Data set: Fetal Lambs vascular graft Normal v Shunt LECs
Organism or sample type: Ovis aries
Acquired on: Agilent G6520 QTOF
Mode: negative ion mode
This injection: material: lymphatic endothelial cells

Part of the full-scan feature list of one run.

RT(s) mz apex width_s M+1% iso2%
126 225.061 5.5e3 13 - -
127 130.062 9.1e3 5 - -
127 242.080 8.6e3 16 - -
127 359.119 6.7e3 12 - -
127 350.306 6.3e3 20 27 -
127 171.006 5.8e3 17 - -
127 396.346 5.5e3 14 - -
128 201.037 2.0e4 19 9 -
128 59.014 1.7e4 20 - -
128 310.126 6.5e3 7 - -
129 761.580 1.2e4 16 53 -
129 818.589 8.9e3 8 50 43
130 980.018 3.8e5 83 21 -
130 336.327 1.2e5 18 25 4
130 536.504 9.9e3 18 - -
130 221.011 6.9e3 8 - -
130 880.021 5.9e3 82 23 -
130 596.525 5.5e3 14 41 16
130 792.571 5.3e3 13 50 40
131 868.601 6.3e3 11 - -
133 205.159 5.8e3 21 - -
134 445.187 5.1e3 22 28 -
138 207.010 5.3e3 16 - -
139 373.174 5.2e3 16 - -
140 318.115 7.5e3 16 - -
140 198.073 7.2e3 12 - -
140 297.140 6.3e3 21 - -
140 156.064 5.1e3 20 - -
142 130.087 8.7e4 19 8 1
143 116.072 4.9e5 17 6 1
143 198.075 6.7e3 21 13 -
144 255.132 2.3e4 14 14 -
145 269.145 6.5e3 14 - -
147 201.028 9.7e3 19 - -
147 240.969 8.5e3 146 - -
151 242.967 5.3e3 145 - -
153 996.011 1.2e4 33 - -
158 119.036 4.4e4 142 - -
158 215.032 1.1e4 12 - -
159 137.038 5.1e3 11 - -
160 151.055 5.4e4 11 5 -
161 955.972 6.6e4 18 18 31
161 966.997 6.0e4 21 20 3
161 982.991 6.0e4 20 21 -
161 264.160 2.7e4 9 - -
161 1015.983 2.1e4 19 23 -
161 121.043 8.7e3 12 - -
161 265.160 6.2e3 8 - -
163 761.578 1.4e4 5 - -
163 778.570 9.1e3 5 42 19
163 762.568 8.9e3 4 - -
163 792.561 8.8e3 6 43 -
164 748.529 6.2e4 6 46 -
164 750.542 5.3e4 7 45 14
164 774.543 3.1e4 6 48 -
164 722.512 3.0e4 6 43 20
164 776.559 2.2e4 6 49 -
164 772.528 2.0e4 6 53 -
164 746.514 1.6e4 6 - -
164 726.544 1.4e4 7 49 -
164 764.534 9.8e3 5 - -
164 766.537 9.8e3 7 48 22
164 736.526 6.2e3 5 45 -
164 742.539 5.4e3 7 56 -
165 700.528 1.2e4 8 44 -
165 728.558 9.0e3 7 45 -
169 201.030 6.2e3 88 - -
172 869.533 5.5e4 7 51 -
172 867.517 5.2e4 7 50 -
172 871.546 3.2e4 7 48 -
172 865.502 2.4e4 7 56 -
173 843.517 6.3e4 8 48 -
173 845.532 4.4e4 8 49 -
173 841.502 4.4e4 8 51 -
173 847.546 2.0e4 8 41 26
174 819.517 4.4e4 8 44 -
174 821.532 3.6e4 8 48 -
174 817.501 2.2e4 8 52 -
174 823.546 1.6e4 8 48 21
174 839.487 6.9e3 7 59 -
174 815.486 5.9e3 8 55 -
175 795.517 2.1e4 8 45 -
175 797.530 1.4e4 8 41 27
175 793.503 9.9e3 8 57 -
176 771.514 5.9e3 9 - -
177 771.520 5.1e3 14 - -
178 421.226 4.3e4 7 25 8
179 464.313 1.3e4 12 - -
180 773.533 2.2e4 11 - -
180 465.306 1.8e4 8 23 -
180 462.299 1.3e4 14 30 -
180 775.547 1.1e4 10 - -
180 307.194 7.4e3 8 23 -
180 436.282 6.5e3 15 33 10
180 321.210 5.6e3 7 18 -
181 747.518 5.3e4 9 47 14
181 500.277 1.2e4 16 31 11
181 478.293 7.3e3 16 40 -
181 761.536 5.9e3 9 51 18
182 293.179 1.6e4 8 18 -
184 349.205 8.6e3 9 20 -
185 279.163 6.6e3 9 22 -
186 339.200 9.5e3 9 22 -
187 255.132 5.1e4 82 - -
187 265.148 2.2e4 9 16 8
187 269.147 1.3e4 81 16 -
187 465.293 8.4e3 7 - -
187 250.145 7.6e3 8 - -
188 116.072 1.2e6 124 6 1
188 130.087 1.9e5 92 7 -
188 296.134 6.3e4 83 16 -
188 325.184 3.0e4 10 20 -
188 367.357 2.5e4 9 27 4
188 373.174 5.3e3 90 - -
189 310.149 1.2e4 82 - -
190 365.342 6.9e4 9 27 -
190 387.325 7.4e3 9 33 -
191 339.326 1.5e4 10 28 -
191 363.326 9.5e3 9 26 -
192 337.311 2.7e4 10 27 -
192 311.167 2.5e4 10 20 8
192 243.062 7.6e3 53 16 -
192 256.135 6.5e3 84 - -
192 361.310 6.0e3 8 26 -
193 311.295 1.9e4 11 24 5
193 359.295 1.8e4 10 26 -
193 297.145 1.5e4 14 34 -
193 357.280 9.8e3 12 36 -
193 355.279 5.4e3 12 - -
193 271.106 5.3e3 79 - -
194 239.073 8.9e3 13 14 -
196 309.279 2.9e4 13 27 -
196 333.278 1.3e4 12 - -
197 331.264 8.1e4 13 24 -
198 327.233 7.7e4 14 25 -
199 283.265 4.9e5 15 18 2
199 329.248 1.1e5 15 23 -
199 307.263 1.2e4 15 25 -
199 209.085 8.6e3 13 - -
200 885.550 1.8e5 16 50 18
200 911.565 9.5e3 16 54 -
200 295.263 7.7e3 15 - -
201 305.247 3.5e4 15 22 -
202 281.249 2.9e5 17 19 -
202 303.233 1.3e5 15 22 -
202 883.534 3.1e4 16 53 -
202 871.534 1.4e4 17 49 22
203 301.217 2.0e4 16 - -
204 269.247 1.8e4 16 19 -
204 249.016 7.5e3 52 - -
205 267.232 9.6e3 18 21 -
206 248.972 1.6e4 13 6 -
206 857.518 9.3e3 17 50 -
206 271.228 9.2e3 18 - -
207 255.233 3.2e5 18 17 -
207 279.233 5.5e4 18 21 -
207 559.302 1.1e4 19 32 12
207 861.548 6.6e3 18 47 -
208 253.217 2.7e4 18 - -
209 555.272 1.9e4 18 32 -
209 557.287 1.9e4 19 31 -
210 533.286 7.6e3 18 29 -
210 243.196 5.1e3 21 24 -
211 241.217 1.3e4 19 18 -
211 531.271 1.2e4 19 29 -
211 239.127 9.1e3 21 16 -
212 257.237 7.2e3 18 - -
213 227.201 2.3e4 21 17 3
214 254.929 7.4e4 12 9 74
214 258.923 1.2e4 12 11 -
216 187.007 1.2e4 14 14 11
216 297.139 8.3e3 45 - -
216 277.146 6.9e3 21 20 -
221 172.991 1.2e4 13 11 -
221 199.170 1.1e4 25 - -
221 299.258 8.9e3 24 21 -
224 297.243 1.2e4 33 23 -
225 433.331 1.5e4 24 32 10
227 367.105 1.9e4 36 - -
227 175.043 7.7e3 138 - -
228 293.176 3.3e4 16 19 -
230 171.139 1.3e4 17 14 -
231 114.055 8.8e3 106 - -
233 221.023 8.8e3 98 - -
234 89.025 1.2e4 83 - -
234 369.120 8.7e3 38 - -
237 157.123 4.9e4 12 11 -
237 253.124 6.9e3 21 19 -
240 164.072 1.1e5 23 11 1
240 344.134 1.5e4 15 21 13
241 147.045 8.8e3 24 - -
241 303.132 7.9e3 25 18 -
243 599.319 1.6e4 12 31 10
244 129.056 2.0e4 12 - -
244 599.321 1.6e4 15 31 10
244 243.172 8.6e3 16 14 -
245 148.044 1.1e4 19 - -
246 487.175 3.0e4 11 26 21
246 204.981 2.0e4 18 8 -
246 143.107 1.1e4 14 10 -
